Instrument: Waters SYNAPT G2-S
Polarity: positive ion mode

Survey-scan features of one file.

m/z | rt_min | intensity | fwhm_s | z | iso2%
402.378 | 0.63 | 5.7e2 | 4 | - | -
1058.204 | 0.65 | 7.1e2 | 6 | - | -
570.548 | 0.65 | 7.0e2 | 13 | - | -
910.165 | 0.65 | 6.0e2 | 10 | - | -
542.515 | 0.65 | 4.8e2 | 3 | - | -
332.275 | 0.65 | 4.3e2 | 11 | - | -
332.944 | 0.68 | 5.7e2 | 2 | - | -
269.079 | 0.68 | 4.6e2 | 5 | - | -
984.175 | 0.75 | 4.5e2 | 10 | - | -
333.063 | 0.75 | 4.2e2 | 7 | - | -
1059.198 | 0.75 | 5.0e2 | 7 | - | -
157.998 | 0.75 | 4.3e2 | 8 | - | -
230.228 | 0.80 | 7.4e2 | 14 | - | -
570.544 | 0.80 | 7.0e2 | 5 | - | -
415.000 | 0.81 | 5.0e2 | 2 | - | -
340.679 | 0.81 | 6.0e2 | 3 | - | -
215.236 | 0.81 | 5.2e2 | 8 | - | -
327.352 | 0.81 | 5.1e2 | 13 | - | -
488.468 | 0.85 | 5.3e2 | 3 | - | -
256.942 | 0.85 | 4.9e2 | 40 | - | -
348.295 | 0.85 | 7.3e2 | 7 | - | -
326.703 | 0.85 | 4.5e2 | 13 | - | -
710.149 | 0.86 | 5.6e2 | 4 | - | -
170.114 | 0.89 | 4.7e2 | 9 | - | -
948.203 | 0.97 | 4.3e2 | 10 | - | -
836.161 | 0.98 | 7.2e2 | 23 | - | -
80.941 | 0.99 | 7.4e2 | 12 | - | -
202.161 | 1.01 | 4.7e2 | 2 | - | -
710.141 | 1.04 | 6.1e2 | 25 | - | -
460.438 | 1.04 | 5.8e2 | 17 | - | -
614.126 | 1.04 | 5.1e2 | 11 | - | -
910.184 | 1.04 | 5.5e2 | 4 | - | -
346.315 | 1.04 | 4.3e2 | 7 | - | -
688.148 | 1.05 | 5.1e2 | 4 | - | -
1129.197 | 1.05 | 5.1e2 | 6 | - | -
688.129 | 1.06 | 5.3e2 | 7 | - | -
516.195 | 1.10 | 5.8e2 | 10 | - | -
356.038 | 1.10 | 4.3e2 | 11 | - | -
376.326 | 1.11 | 5.1e2 | 6 | - | -
177.098 | 1.16 | 5.4e2 | 8 | - | -
111.082 | 1.16 | 6.4e2 | 13 | - | -
763.147 | 1.16 | 4.7e2 | 3 | - | -
516.501 | 1.16 | 4.5e2 | 5 | - | -
340.987 | 1.19 | 5.6e2 | 6 | - | -
488.467 | 1.19 | 4.9e2 | 9 | - | -
253.096 | 1.21 | 7.1e2 | 32 | - | -
414.999 | 1.21 | 4.3e2 | 11 | - | -
570.547 | 1.22 | 4.7e2 | 9 | - | -
763.152 | 1.23 | 5.2e2 | 3 | - | -
332.277 | 1.23 | 4.6e2 | 3 | - | -
614.124 | 1.26 | 4.4e2 | 17 | - | -
182.065 | 1.27 | 8.7e2 | 4 | - | -
74.925 | 1.30 | 4.4e2 | 12 | - | -
117.944 | 1.31 | 4.8e2 | 5 | - | -
208.079 | 1.31 | 4.5e2 | 14 | - | -
837.160 | 1.31 | 5.1e2 | 8 | - | -
324.708 | 1.31 | 5.1e2 | 13 | - | -
327.355 | 1.32 | 4.8e2 | 5 | - | -
688.136 | 1.32 | 8.2e2 | 5 | - | -
515.191 | 1.33 | 4.8e2 | 4 | - | -
241.249 | 1.35 | 8.1e2 | 7 | - | -
429.054 | 1.36 | 5.5e2 | 6 | - | -
985.192 | 1.36 | 4.9e2 | 5 | - | -
333.010 | 1.36 | 4.5e2 | 5 | - | -
103.947 | 1.39 | 4.9e2 | 4 | - | -
836.163 | 1.39 | 8.2e2 | 5 | 1 | -
259.918 | 1.39 | 4.5e2 | 3 | - | -
538.116 | 1.39 | 7.1e2 | 7 | - | -
346.279 | 1.43 | 7.2e2 | 1 | - | -
1130.214 | 1.43 | 6.7e2 | 5 | - | -
910.163 | 1.43 | 4.4e2 | 5 | - | -
376.324 | 1.43 | 5.2e2 | 3 | - | -
154.073 | 1.43 | 7.5e2 | 12 | - | -
280.072 | 1.43 | 7.2e2 | 4 | - | -
340.988 | 1.44 | 4.3e2 | 4 | - | -
911.172 | 1.45 | 4.9e2 | 10 | 1 | -
752.175 | 1.47 | 7.0e2 | 6 | - | -
763.153 | 1.47 | 5.6e2 | 3 | - | -
286.285 | 1.47 | 8.8e2 | 3 | 1 | -
305.273 | 1.49 | 4.7e2 | 6 | - | -
984.192 | 1.49 | 8.7e2 | 6 | - | -
338.133 | 1.49 | 5.0e2 | 8 | - | -
231.045 | 1.49 | 4.9e2 | 5 | - | -
476.264 | 1.50 | 5.8e2 | 5 | - | -
520.121 | 1.50 | 4.5e2 | 3 | - | -
124.076 | 1.52 | 8.3e2 | 4 | - | -
371.294 | 1.52 | 8.2e2 | 3 | - | -
371.194 | 1.52 | 8.2e2 | 3 | - | -
608.330 | 1.52 | 6.1e2 | 5 | - | -
696.375 | 1.52 | 5.6e2 | 4 | - | -
305.129 | 1.52 | 4.5e2 | 3 | - | -
133.074 | 1.52 | 4.4e2 | 4 | - | -
177.097 | 1.53 | 5.6e2 | 3 | - | -
253.168 | 1.53 | 5.5e2 | 7 | - | -
613.245 | 1.53 | 5.2e2 | 3 | - | -
564.307 | 1.53 | 5.0e2 | 4 | - | -
267.181 | 1.53 | 4.8e2 | 2 | - | -
520.286 | 1.54 | 7.4e2 | 3 | - | -
613.251 | 1.54 | 6.7e2 | 4 | - | -
226.086 | 1.54 | 5.1e2 | 3 | - | -
380.256 | 1.54 | 4.9e2 | 2 | - | -
630.262 | 1.55 | 4.9e2 | 2 | - | -
1130.215 | 1.55 | 7.7e2 | 2 | - | -
211.125 | 1.55 | 6.1e2 | 15 | - | -
192.121 | 1.55 | 4.7e2 | 5 | - | -
151.085 | 1.55 | 5.0e2 | 3 | - | -
1056.190 | 1.56 | 7.4e2 | 3 | - | -
239.158 | 1.56 | 4.3e2 | 2 | - | -
239.153 | 1.57 | 4.4e2 | 5 | - | -
285.191 | 1.58 | 4.9e2 | 6 | - | -
910.166 | 1.58 | 4.3e2 | 3 | - | -
256.942 | 1.58 | 8.7e2 | 12 | - | -
139.111 | 1.59 | 5.7e2 | 3 | - | -
124.014 | 1.59 | 4.4e2 | 4 | - | -
198.142 | 1.59 | 4.2e2 | 13 | - | -
1022.211 | 1.61 | 7.5e2 | 2 | - | -
150.090 | 1.61 | 6.2e2 | 2 | - | -
195.103 | 1.61 | 5.5e2 | 2 | - | -
948.201 | 1.61 | 5.4e2 | 4 | - | -
138.091 | 1.61 | 4.6e2 | 3 | - | -
170.114 | 1.63 | 7.4e2 | 12 | - | -
183.097 | 1.63 | 4.9e2 | 4 | - | -
197.110 | 1.63 | 4.3e2 | 5 | - | -
225.139 | 1.64 | 6.5e2 | 4 | - | -
239.156 | 1.64 | 4.2e2 | 2 | - | -
1057.210 | 1.64 | 8.2e2 | 2 | - | -
984.180 | 1.66 | 5.6e2 | 7 | - | -
128.107 | 1.68 | 5.3e2 | 5 | - | -
182.065 | 1.68 | 4.5e2 | 3 | - | -
610.132 | 1.70 | 4.6e2 | 1 | - | -
611.125 | 1.71 | 5.6e2 | 2 | - | -
909.180 | 1.72 | 7.8e2 | 3 | - | -
1054.215 | 1.72 | 7.4e2 | 2 | - | -
333.307 | 1.73 | 6.5e2 | 2 | - | -
768.180 | 1.74 | 4.2e2 | 9 | - | -
1132.210 | 1.76 | 6.3e2 | 1 | - | -
281.026 | 1.78 | 5.8e2 | 2 | - | -
111.082 | 1.79 | 6.3e2 | 4 | - | -
128.107 | 1.80 | 5.3e2 | 7 | - | -
611.124 | 1.80 | 4.3e2 | 2 | - | -
835.169 | 1.81 | 8.4e2 | 4 | - | -
762.156 | 1.82 | 4.8e2 | 4 | - | -
111.082 | 1.85 | 7.0e2 | 8 | - | -
516.194 | 1.90 | 5.6e2 | 2 | - | -
947.196 | 1.90 | 5.0e2 | 5 | - | -
949.196 | 1.90 | 4.3e2 | 1 | - | -
280.072 | 1.91 | 7.7e2 | 6 | - | -
1022.208 | 1.91 | 4.3e2 | 2 | - | -
1132.211 | 1.91 | 7.3e2 | 15 | 1 | -
429.047 | 1.91 | 5.2e2 | 2 | - | -
613.123 | 1.93 | 5.2e2 | 2 | - | -
1057.184 | 1.93 | 4.7e2 | 2 | - | -
949.196 | 1.95 | 5.5e2 | 9 | - | -
710.142 | 1.95 | 5.1e2 | 5 | - | -
836.157 | 1.98 | 6.4e2 | 12 | - | -
836.165 | 1.98 | 8.4e2 | 6 | - | -
948.200 | 1.98 | 6.0e2 | 9 | 1 | -
538.121 | 1.98 | 5.2e2 | 6 | - | -
215.237 | 1.98 | 5.2e2 | 10 | - | -
1059.197 | 1.99 | 5.4e2 | 5 | 1 | -
230.227 | 1.99 | 8.5e2 | 21 | - | -
947.202 | 2.00 | 5.0e2 | 11 | - | -
340.987 | 2.01 | 7.2e2 | 10 | - | -
721.443 | 2.01 | 4.3e2 | 6 | - | -
384.657 | 2.03 | 4.3e2 | 16 | - | -
1130.227 | 2.04 | 7.3e2 | 5 | - | -
111.082 | 2.04 | 6.5e2 | 10 | - | -
182.065 | 2.04 | 6.4e2 | 5 | - | -
516.196 | 2.10 | 7.6e2 | 5 | - | -
763.149 | 2.10 | 5.1e2 | 6 | - | -
356.037 | 2.10 | 4.4e2 | 8 | - | -
542.516 | 2.13 | 8.3e2 | 20 | - | -
538.114 | 2.13 | 7.7e2 | 8 | - | -
429.051 | 2.13 | 7.6e2 | 12 | - | -
202.162 | 2.13 | 5.7e2 | 5 | - | -
571.549 | 2.13 | 5.7e2 | 9 | - | -
837.160 | 2.13 | 4.8e2 | 7 | - | -
542.522 | 2.14 | 7.5e2 | 3 | 1 | -
422.433 | 2.15 | 6.1e2 | 7 | - | -
522.550 | 2.15 | 4.5e2 | 7 | 1 | -
911.184 | 2.15 | 4.3e2 | 6 | - | -
394.405 | 2.15 | 5.5e2 | 4 | 1 | -
415.000 | 2.15 | 5.0e2 | 9 | - | -
911.172 | 2.15 | 4.3e2 | 11 | - | -
1132.210 | 2.16 | 8.8e2 | 1 | - | -
688.138 | 2.16 | 7.9e2 | 16 | - | -
154.072 | 2.17 | 8.0e2 | 6 | - | -
503.062 | 2.17 | 6.9e2 | 11 | - | -
528.466 | 2.17 | 5.6e2 | 8 | - | -
1058.188 | 2.17 | 8.4e2 | 2 | 1 | -
538.115 | 2.17 | 7.0e2 | 14 | - | -
985.187 | 2.17 | 4.5e2 | 13 | - | -
910.181 | 2.19 | 6.2e2 | 6 | - | -
1057.188 | 2.21 | 7.1e2 | 4 | - | -
1129.199 | 2.23 | 8.6e2 | 5 | - | -
366.376 | 2.23 | 5.8e2 | 17 | 1 | -
688.143 | 2.23 | 5.0e2 | 5 | - | -
1058.198 | 2.24 | 7.7e2 | 12 | - | -
530.482 | 2.24 | 6.3e2 | 11 | - | -
689.135 | 2.24 | 4.2e2 | 13 | - | -
115.947 | 2.24 | 8.7e2 | 49 | - | -
327.352 | 2.24 | 7.9e2 | 15 | - | -
474.424 | 2.26 | 4.4e2 | 14 | - | -
389.361 | 2.32 | 4.3e2 | 17 | - | -
538.118 | 2.33 | 8.6e2 | 5 | - | -
688.140 | 2.33 | 6.7e2 | 1 | - | -
516.197 | 2.33 | 5.5e2 | 19 | - | -
1132.205 | 2.33 | 5.0e2 | 5 | - | -
82.938 | 2.33 | 4.8e2 | 5 | - | -
256.942 | 2.34 | 7.0e2 | 13 | - | -
157.998 | 2.34 | 6.1e2 | 23 | - | -
503.065 | 2.34 | 4.5e2 | 6 | - | -
324.707 | 2.34 | 6.0e2 | 17 | - | -
346.317 | 2.34 | 5.3e2 | 11 | - | -
146.998 | 2.34 | 4.5e2 | 8 | - | -
332.959 | 2.36 | 6.9e2 | 4 | - | -
117.944 | 2.36 | 5.4e2 | 7 | - | -
688.128 | 2.36 | 5.3e2 | 4 | - | -
333.050 | 2.38 | 4.2e2 | 9 | - | -
503.061 | 2.40 | 6.3e2 | 6 | - | -
154.074 | 2.40 | 5.2e2 | 8 | - | -
332.861 | 2.40 | 4.3e2 | 6 | - | -
570.547 | 2.41 | 8.4e2 | 6 | - | -
280.075 | 2.41 | 4.7e2 | 3 | - | -
332.971 | 2.41 | 4.3e2 | 10 | - | -
332.952 | 2.41 | 5.4e2 | 3 | - | -
430.402 | 2.41 | 4.8e2 | 7 | - | -
333.025 | 2.41 | 5.2e2 | 12 | - | -
332.911 | 2.41 | 4.7e2 | 10 | - | -
139.990 | 2.43 | 8.3e2 | 24 | - | -
332.933 | 2.43 | 5.6e2 | 3 | - | -
332.902 | 2.44 | 5.8e2 | 7 | - | -
332.892 | 2.44 | 5.1e2 | 3 | - | -
332.855 | 2.45 | 4.5e2 | 9 | - | -
333.020 | 2.45 | 5.3e2 | 6 | - | -
332.979 | 2.47 | 7.5e2 | 9 | - | -
906.193 | 2.47 | 5.3e2 | 5 | - | -
363.339 | 2.47 | 4.9e2 | 4 | - | -
332.887 | 2.48 | 4.8e2 | 4 | - | -
516.192 | 2.49 | 4.6e2 | 7 | - | -
215.237 | 2.52 | 5.5e2 | 6 | - | -
948.200 | 2.52 | 5.4e2 | 5 | - | -
346.315 | 2.52 | 5.2e2 | 7 | - | -
688.142 | 2.53 | 5.3e2 | 9 | - | -
332.895 | 2.56 | 4.3e2 | 4 | - | -
346.279 | 2.57 | 6.0e2 | 14 | - | -
1131.204 | 2.58 | 6.5e2 | 4 | - | -
332.625 | 2.58 | 4.9e2 | 7 | - | -
910.172 | 2.59 | 8.1e2 | 5 | - | -
982.201 | 2.59 | 7.5e2 | 4 | - | -
570.543 | 2.59 | 6.6e2 | 10 | - | -
710.141 | 2.59 | 5.2e2 | 11 | - | -
460.442 | 2.63 | 4.8e2 | 3 | - | -
346.281 | 2.63 | 4.6e2 | 4 | - | -
332.840 | 2.63 | 4.4e2 | 2 | - | -
154.073 | 2.64 | 6.7e2 | 19 | - | -
402.371 | 2.64 | 6.0e2 | 3 | 1 | -
551.582 | 2.66 | 8.1e2 | 7 | - | -
1128.227 | 2.67 | 4.9e2 | 3 | - | -
984.199 | 2.67 | 4.9e2 | 4 | - | -
1058.200 | 2.68 | 8.1e2 | 16 | - | -
333.036 | 2.68 | 5.2e2 | 1 | - | -
332.929 | 2.68 | 4.9e2 | 5 | - | -
515.189 | 2.68 | 4.2e2 | 11 | - | -
376.322 | 2.68 | 6.2e2 | 12 | - | -
1132.220 | 2.68 | 4.5e2 | 8 | 1 | -
80.941 | 2.69 | 7.3e2 | 26 | - | -
947.207 | 2.75 | 5.3e2 | 6 | - | -
949.202 | 2.75 | 4.6e2 | 8 | - | -
333.328 | 2.75 | 4.3e2 | 7 | - | -
614.124 | 2.75 | 4.2e2 | 20 | - | -
983.197 | 2.78 | 8.7e2 | 6 | - | -
613.134 | 2.80 | 7.6e2 | 8 | - | -
1130.223 | 2.81 | 5.0e2 | 3 | - | -
984.185 | 2.81 | 6.6e2 | 7 | - | -
570.550 | 2.81 | 4.2e2 | 4 | - | -
516.195 | 2.82 | 6.1e2 | 23 | - | -
253.096 | 2.82 | 5.1e2 | 2 | - | -
332.881 | 2.82 | 4.2e2 | 4 | - | -
280.073 | 2.84 | 4.4e2 | 3 | - | -
280.070 | 2.85 | 6.9e2 | 5 | - | -
909.165 | 2.85 | 7.5e2 | 3 | - | -
332.958 | 2.85 | 4.2e2 | 5 | - | -
324.707 | 2.85 | 5.3e2 | 5 | - | -
332.275 | 2.86 | 5.5e2 | 7 | - | -
503.062 | 2.86 | 5.5e2 | 7 | - | -
985.187 | 2.86 | 4.2e2 | 6 | - | -
256.941 | 2.86 | 5.8e2 | 15 | - | -
280.074 | 2.89 | 4.8e2 | 2 | - | -
910.185 | 2.91 | 5.0e2 | 9 | - | -
327.351 | 2.91 | 4.2e2 | 5 | - | -
340.680 | 2.91 | 5.5e2 | 5 | - | -
542.517 | 2.91 | 4.6e2 | 9 | - | -
240.211 | 2.93 | 7.0e2 | 7 | - | -
551.576 | 2.93 | 4.3e2 | 5 | - | -
333.047 | 2.94 | 4.2e2 | 7 | - | -
1132.203 | 2.95 | 5.6e2 | 7 | - | -
256.941 | 3.00 | 5.3e2 | 6 | - | -
114.883 | 3.02 | 7.9e2 | 62 | - | -
253.095 | 3.02 | 6.8e2 | 8 | - | -
1131.227 | 3.02 | 4.2e2 | 3 | - | -
984.183 | 3.02 | 7.6e2 | 10 | - | -
327.353 | 3.07 | 5.4e2 | 2 | - | -
415.000 | 3.07 | 4.8e2 | 14 | - | -
1058.191 | 3.07 | 4.6e2 | 4 | 1 | -
1132.212 | 3.08 | 6.0e2 | 26 | - | -
346.100 | 3.08 | 4.5e2 | 4 | - | -
388.358 | 3.08 | 6.4e2 | 11 | - | -
340.987 | 3.11 | 5.6e2 | 10 | - | -
202.162 | 3.12 | 4.2e2 | 12 | - | -
688.138 | 3.13 | 8.5e2 | 3 | - | -
346.279 | 3.13 | 4.7e2 | 8 | - | -
763.150 | 3.13 | 5.2e2 | 7 | - | -
614.126 | 3.13 | 5.0e2 | 8 | - | -
429.049 | 3.13 | 4.7e2 | 9 | - | -
96.913 | 3.14 | 8.1e2 | 22 | - | -
182.066 | 3.14 | 6.8e2 | 10 | - | -
570.546 | 3.14 | 6.6e2 | 11 | - | -
836.163 | 3.14 | 6.3e2 | 13 | 1 | -
985.189 | 3.14 | 4.2e2 | 6 | - | -
710.142 | 3.17 | 5.1e2 | 12 | - | -
515.185 | 3.17 | 4.2e2 | 6 | - | -
151.085 | 3.20 | 7.3e2 | 6 | - | -
138.091 | 3.20 | 5.5e2 | 5 | - | -
112.078 | 3.20 | 5.2e2 | 6 | - | -
150.089 | 3.20 | 4.3e2 | 3 | - | -
346.316 | 3.24 | 5.6e2 | 3 | - | -
388.360 | 3.24 | 6.2e2 | 10 | - | -
332.903 | 3.24 | 4.8e2 | 8 | - | -
542.518 | 3.25 | 5.2e2 | 2 | - | -
346.278 | 3.25 | 4.2e2 | 2 | - | -
157.998 | 3.30 | 4.7e2 | 6 | - | -
269.075 | 3.30 | 8.0e2 | 14 | - | -
551.582 | 3.30 | 5.8e2 | 8 | - | -
984.188 | 3.31 | 7.6e2 | 5 | - | -
763.152 | 3.31 | 4.8e2 | 17 | - | -
910.183 | 3.32 | 6.0e2 | 4 | - | -
333.007 | 3.32 | 4.2e2 | 2 | - | -
285.313 | 3.34 | 4.3e2 | 3 | - | -
1130.201 | 3.35 | 5.9e2 | 8 | - | -
253.094 | 3.35 | 5.3e2 | 6 | - | -
984.171 | 3.36 | 5.0e2 | 3 | - | -
388.359 | 3.36 | 6.1e2 | 7 | - | -
429.051 | 3.37 | 7.2e2 | 5 | - | -
688.142 | 3.42 | 6.3e2 | 8 | - | -
1131.223 | 3.42 | 6.3e2 | 5 | - | -
1132.218 | 3.48 | 4.9e2 | 2 | - | -
324.122 | 3.48 | 4.6e2 | 1 | - | -
1059.201 | 3.48 | 4.5e2 | 7 | - | -
324.707 | 3.48 | 5.4e2 | 6 | - | -
909.163 | 3.48 | 4.2e2 | 3 | - | -
488.466 | 3.49 | 5.0e2 | 8 | - | -
332.956 | 3.53 | 5.1e2 | 3 | - | -
1129.229 | 3.53 | 5.0e2 | 1 | - | -
340.680 | 3.53 | 4.3e2 | 3 | - | -
154.073 | 3.53 | 7.0e2 | 15 | - | -
488.469 | 3.53 | 4.2e2 | 3 | - | -
460.440 | 3.54 | 5.4e2 | 11 | - | -
139.990 | 3.58 | 8.1e2 | 9 | - | -
402.372 | 3.58 | 6.9e2 | 4 | - | -
688.137 | 3.59 | 6.5e2 | 8 | - | -
429.049 | 3.59 | 5.8e2 | 8 | - | -
761.163 | 3.61 | 5.6e2 | 5 | - | -
503.064 | 3.62 | 6.2e2 | 6 | - | -
1129.200 | 3.65 | 7.2e2 | 9 | - | -
112.078 | 3.65 | 5.5e2 | 6 | - | -
177.096 | 3.65 | 5.3e2 | 6 | - | -
836.162 | 3.67 | 8.6e2 | 16 | 1 | -
280.071 | 3.67 | 6.9e2 | 13 | - | -
1058.198 | 3.67 | 6.9e2 | 21 | 1 | -
614.125 | 3.67 | 5.3e2 | 6 | - | -
226.087 | 3.70 | 5.1e2 | 18 | - | -
984.186 | 3.70 | 8.0e2 | 7 | 1 | -
402.372 | 3.70 | 6.3e2 | 3 | - | -
503.059 | 3.72 | 4.3e2 | 3 | - | -
307.103 | 3.75 | 4.3e2 | 7 | - | -
837.155 | 3.75 | 4.2e2 | 3 | - | -
215.238 | 3.76 | 4.3e2 | 12 | - | -
1131.219 | 3.76 | 6.9e2 | 6 | - | -
909.190 | 3.79 | 5.4e2 | 3 | - | -
332.909 | 3.79 | 4.2e2 | 3 | - | -
503.063 | 3.80 | 4.3e2 | 4 | - | -
710.142 | 3.80 | 5.1e2 | 23 | - | -
346.278 | 3.81 | 6.6e2 | 1 | - | -
332.962 | 3.81 | 4.4e2 | 7 | - | -
910.175 | 3.81 | 8.5e2 | 16 | - | -
74.924 | 3.81 | 6.5e2 | 7 | - | -
688.141 | 3.81 | 5.6e2 | 3 | - | -
1057.214 | 3.83 | 5.9e2 | 4 | - | -
983.197 | 3.83 | 5.3e2 | 7 | - | -
183.178 | 3.83 | 4.4e2 | 7 | - | -
154.073 | 3.83 | 6.0e2 | 10 | - | -
1058.189 | 3.92 | 5.6e2 | 5 | - | -
1128.201 | 3.92 | 8.5e2 | 4 | - | -
139.990 | 3.92 | 7.3e2 | 14 | - | -
253.093 | 3.92 | 5.5e2 | 9 | - | -
1131.219 | 3.93 | 6.4e2 | 3 | - | -
324.707 | 3.93 | 5.3e2 | 15 | - | -
340.682 | 3.96 | 4.3e2 | 4 | - | -
984.185 | 3.97 | 8.3e2 | 24 | 1 | -
